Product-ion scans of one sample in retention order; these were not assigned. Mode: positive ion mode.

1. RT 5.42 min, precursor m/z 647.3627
187.037 28
201.044 17
217.018 19
453.096 8
453.112 3
453.334 95
453.368 5
453.384 29
647.353 100

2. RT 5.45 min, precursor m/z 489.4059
59.064 20
59.933 1
165.092 9
166.095 4
167.068 1
195.037 2
431.355 10
489.407 100

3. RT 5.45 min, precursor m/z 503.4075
101.060 7
165.086 5
179.107 2
195.043 9
399.363 8
428.371 8
443.338 6
445.390 11
470.374 20
485.317 12
503.403 100

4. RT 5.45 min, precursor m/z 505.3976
59.063 19
59.072 13
59.083 4
165.097 12
166.093 16
167.073 27
179.074 20
195.040 5
195.052 24
209.080 16
237.081 8
430.388 4
445.373 12
487.364 8
505.401 100

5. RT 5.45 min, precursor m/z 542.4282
114.066 58
225.004 12
235.032 5
507.333 35
542.424 100

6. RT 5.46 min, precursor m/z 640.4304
116.968 14
134.976 2
165.092 23
195.036 100
195.063 2
429.370 11
429.389 4
511.190 2
623.332 11
623.400 4
623.414 2
640.431 59

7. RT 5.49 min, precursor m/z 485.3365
59.068 3
427.011 9
485.340 100

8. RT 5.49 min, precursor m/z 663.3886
217.017 100
469.328 10
469.365 36
495.263 3
603.031 3
663.388 55

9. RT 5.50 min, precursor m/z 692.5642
125.001 3
184.074 100
184.094 4
185.075 14
186.079 9
187.868 4

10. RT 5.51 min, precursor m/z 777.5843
146.982 7
184.074 38
372.104 4
572.474 5
593.458 14
594.457 89
717.443 10
718.450 100
775.047 7

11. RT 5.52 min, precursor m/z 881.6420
184.073 5
185.074 2
539.525 1
556.541 2
557.533 4
698.579 15
717.469 1
737.456 1
776.526 1
821.483 1
821.514 1
821.586 1
822.574 25
826.555 1
851.510 1
863.623 4
878.876 1
881.644 100

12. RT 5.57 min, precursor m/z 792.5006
162.956 2
184.074 11
490.287 2
512.280 1
571.459 2
593.445 6
593.467 3
598.157 5
598.181 1
609.418 4
651.532 2
733.394 4
733.428 17
733.512 1
734.548 1
792.494 100

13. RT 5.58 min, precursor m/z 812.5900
184.073 16
627.535 9
752.516 5
754.537 100
794.603 2
812.592 36

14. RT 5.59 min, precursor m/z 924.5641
184.074 11
730.539 100
924.569 41

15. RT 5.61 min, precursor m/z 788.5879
184.073 22
603.536 9
730.538 100
788.597 73

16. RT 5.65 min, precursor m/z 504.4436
138.062 12
151.078 15
165.091 26
167.070 3
191.108 3
201.131 4
203.109 11
205.119 11
217.122 7
427.351 46
427.388 5
428.353 5
428.378 15
429.374 20
444.381 100
445.369 57
475.410 32
487.410 25
504.438 65

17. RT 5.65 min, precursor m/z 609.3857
151.077 3
165.093 2
167.074 15
184.073 6
189.094 3
221.120 3
415.211 30
431.350 99
609.390 100

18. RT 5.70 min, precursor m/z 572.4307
57.079 1
135.081 1
163.118 2
165.091 12
177.091 3
205.119 2
247.177 2
289.222 2
302.146 1
344.193 1
358.203 1
359.291 1
373.311 1
429.371 41
447.383 15
452.389 1
508.434 2
526.423 5
536.499 1
554.417 10
554.450 3
554.516 4
572.432 100

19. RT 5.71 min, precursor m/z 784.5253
184.074 35
185.076 3
219.175 100
599.495 3
728.463 2
784.520 23

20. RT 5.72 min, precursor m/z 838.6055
184.074 16
578.518 3
654.506 2
778.074 3
778.525 4
780.552 100
838.602 22

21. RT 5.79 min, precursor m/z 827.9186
184.074 55
185.077 7
525.373 3
644.530 3
769.563 4
801.542 3
802.554 2
806.569 4
807.579 6
809.588 100

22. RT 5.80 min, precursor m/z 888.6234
184.074 13
628.541 4
830.568 100
888.624 15

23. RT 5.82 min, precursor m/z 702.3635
125.001 11
184.073 100
341.020 11
371.098 33
445.100 4

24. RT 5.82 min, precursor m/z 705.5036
125.000 3
184.074 100
185.077 32
186.078 13
687.568 3

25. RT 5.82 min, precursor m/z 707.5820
86.098 2
125.000 3
184.074 82
185.076 26
186.078 22
187.083 4
689.578 4
705.346 2
705.591 3
707.585 100

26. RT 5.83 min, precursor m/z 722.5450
184.074 2
264.273 2
280.264 2
462.785 1
502.496 3
502.515 2
520.508 10
520.533 1
520.558 1
652.451 4
682.445 3
682.464 3
693.003 3
693.030 3
720.254 2
720.293 2
722.548 100

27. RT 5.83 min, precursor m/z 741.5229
146.981 1
162.955 2
162.962 1
184.073 4
444.215 3
503.276 1
503.296 4
542.474 4
542.492 12
542.518 3
558.459 1
558.477 4
600.498 3
666.472 1
666.497 3
682.455 22
682.507 2
741.528 100

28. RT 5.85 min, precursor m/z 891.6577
125.001 21
166.060 6
184.074 100
185.078 5
185.813 2
219.177 3
341.311 5
342.307 13
343.297 3
343.316 6
344.317 3
502.319 4
502.336 4
520.341 6
526.321 3
530.825 3
544.339 4
586.334 8
614.525 5
623.523 2
627.533 6
627.549 2
628.545 28
629.541 38
630.542 35
630.591 4
631.549 59
631.585 6
794.566 6
799.509 4
806.568 89
832.569 6
832.599 3
833.540 4
833.581 32
833.638 4

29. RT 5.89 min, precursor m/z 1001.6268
184.073 9
806.568 14
807.573 100

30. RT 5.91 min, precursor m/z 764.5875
184.073 31
623.498 6
706.538 100
764.589 14

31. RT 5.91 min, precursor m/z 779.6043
86.100 1
146.983 2
184.074 33
185.076 1
574.495 2
574.519 1
595.472 3
596.475 12
637.522 1
638.523 1
719.471 1
719.489 2
720.466 16
779.604 100

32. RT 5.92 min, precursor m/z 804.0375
126.001 3
184.074 100
184.095 5
185.077 18
186.079 9
591.968 9
599.499 6
744.445 7
745.492 10
745.557 42
745.607 26
746.556 7
778.535 7
782.582 13
783.580 32

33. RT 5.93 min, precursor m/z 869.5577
86.097 3
155.011 3
184.075 100
269.222 4
269.236 4
287.237 48
341.304 40
341.324 6
449.278 5
449.300 4
565.310 21
583.332 9
661.441 3
684.596 7
745.462 7
782.555 18
805.541 7
808.603 7
809.464 4
809.578 14
809.603 54
810.458 14
811.626 7
851.491 15
851.541 18
851.594 18
856.558 4
856.589 55
866.819 7

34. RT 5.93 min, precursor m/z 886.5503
184.071 1
283.023 7
284.025 3
604.535 5
626.508 2
645.489 8
701.544 3
701.576 2
804.541 8
804.570 3
826.464 2
827.482 2
828.546 12
868.520 2
883.752 1
886.551 100

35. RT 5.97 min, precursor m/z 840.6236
184.074 20
627.534 7
653.550 3
655.568 7
781.479 3
782.568 100

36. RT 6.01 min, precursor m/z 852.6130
184.073 20
622.485 1
669.484 12
669.594 4
746.476 1
793.478 12
793.601 2
794.570 11
834.597 46
852.605 100

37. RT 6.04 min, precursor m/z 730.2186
184.073 100
185.075 7

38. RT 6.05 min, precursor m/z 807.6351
86.099 4
125.001 9
184.074 100
184.856 4
185.076 37
496.340 2
497.343 3
805.015 19

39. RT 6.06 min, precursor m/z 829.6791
146.982 4
184.074 4
624.507 9
645.484 12
646.489 87
769.477 10
770.482 100
826.913 3
829.669 3

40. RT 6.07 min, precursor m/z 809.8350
125.001 4
184.074 100
185.077 39
186.078 25
187.082 3
807.009 10

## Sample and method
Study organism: Homo sapiens/Rattus norvegicus
Method: QTOF positive mode
Study: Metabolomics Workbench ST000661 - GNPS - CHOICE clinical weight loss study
